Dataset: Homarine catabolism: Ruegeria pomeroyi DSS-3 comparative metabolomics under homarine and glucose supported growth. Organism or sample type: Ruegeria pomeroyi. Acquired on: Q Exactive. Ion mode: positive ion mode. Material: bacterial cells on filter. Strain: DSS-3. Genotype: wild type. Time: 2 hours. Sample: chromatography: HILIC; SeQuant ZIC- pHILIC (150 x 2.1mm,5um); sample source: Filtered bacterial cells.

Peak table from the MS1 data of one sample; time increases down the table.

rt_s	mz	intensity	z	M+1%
195	142.061	8.5e4	-	-
195	195.088	8.4e4	-	-
195	139.086	7.8e4	-	-
195	127.061	7.7e4	-	-
195	168.077	7.4e4	-	-
195	96.056	7.3e4	-	-
195	85.040	7.0e4	-	-
195	109.076	7.0e4	-	-
195	141.066	6.7e4	-	-
195	209.103	6.7e4	-	-
195	130.061	6.7e4	-	-
195	99.092	6.6e4	-	-
195	202.108	6.5e4	-	-
195	143.081	6.4e4	-	-
195	205.108	6.2e4	-	-
195	232.119	6.1e4	-	-
195	169.072	5.0e4	-	-
195	100.087	5.0e4	-	-
195	115.050	4.8e4	-	-
195	204.124	4.8e4	-	-
195	157.097	4.7e4	-	-
195	223.118	4.6e4	-	-
195	155.081	4.5e4	-	-
195	127.050	4.5e4	-	-
195	100.040	4.5e4	-	-
195	234.134	4.5e4	-	-
195	111.067	4.2e4	-	-
195	166.108	4.1e4	-	-
195	93.045	3.9e4	-	-
195	103.051	3.8e4	-	-
195	89.035	3.6e4	-	-
195	114.055	3.5e4	-	-
195	159.076	3.5e4	-	-
195	141.102	3.5e4	-	-
195	210.134	3.4e4	-	-
195	121.040	3.0e4	-	-
195	215.103	3.0e4	-	-
195	198.123	2.9e4	-	-
195	84.045	2.5e4	-	-
195	120.056	2.3e4	-	-
